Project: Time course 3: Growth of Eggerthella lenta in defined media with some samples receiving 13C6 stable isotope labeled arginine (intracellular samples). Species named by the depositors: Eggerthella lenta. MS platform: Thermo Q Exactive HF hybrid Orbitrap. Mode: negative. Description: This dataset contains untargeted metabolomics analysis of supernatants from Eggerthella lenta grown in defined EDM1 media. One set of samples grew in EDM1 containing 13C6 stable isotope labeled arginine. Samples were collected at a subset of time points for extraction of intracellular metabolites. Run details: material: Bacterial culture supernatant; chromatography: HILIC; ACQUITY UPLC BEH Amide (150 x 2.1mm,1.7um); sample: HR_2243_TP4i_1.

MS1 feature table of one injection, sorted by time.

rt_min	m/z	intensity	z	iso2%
2.99	136.9914	1.6e4	-	-
3.02	84.0092	3.2e4	-	-
3.03	115.0401	5.4e4	-	-
3.03	112.9809	1.4e4	-	-
3.05	152.0025	6.3e4	-	-
3.06	190.0545	1.8e5	-	-
3.06	140.9862	5.8e4	-	-
3.06	207.8370	3.1e4	-	-
3.08	388.8419	2.1e4	-	-
3.08	187.9102	1.3e4	-	-
3.10	133.0122	8.5e4	-	-
3.10	132.0157	4.5e4	-	-
3.13	264.9475	1.4e4	-	-
3.13	328.8297	1.4e4	-	-
3.15	91.0203	4.6e4	-	-
3.15	113.0087	2.8e4	-	-
3.15	190.9792	1.7e4	-	-
3.16	61.9976	3.6e4	-	-
3.16	181.0143	2.1e4	-	-
3.16	212.1343	1.9e4	-	-
3.16	214.9399	1.7e4	-	-
3.16	231.9992	1.3e4	-	-
3.16	223.9002	1.3e4	-	-
3.17	191.0563	1.9e4	-	-
3.17	192.9329	1.6e4	-	-
3.17	212.0634	1.4e4	-	-
3.17	156.0303	1.3e4	-	-
3.19	174.0595	3.4e4	-	-
3.19	236.9300	2.8e4	-	-
3.19	200.0752	1.9e4	-	-
3.19	187.8130	1.6e4	-	-
3.20	91.0058	5.0e4	-	-
3.20	91.0004	1.8e4	-	-
3.23	277.1846	1.4e4	-	-
3.23	309.0467	1.3e4	-	-
3.25	92.9200	1.4e4	-	-
3.25	326.9037	1.4e4	-	-
3.25	248.8874	1.3e4	-	-
3.27	212.0176	2.6e4	-	-
3.27	214.8214	1.7e4	-	-
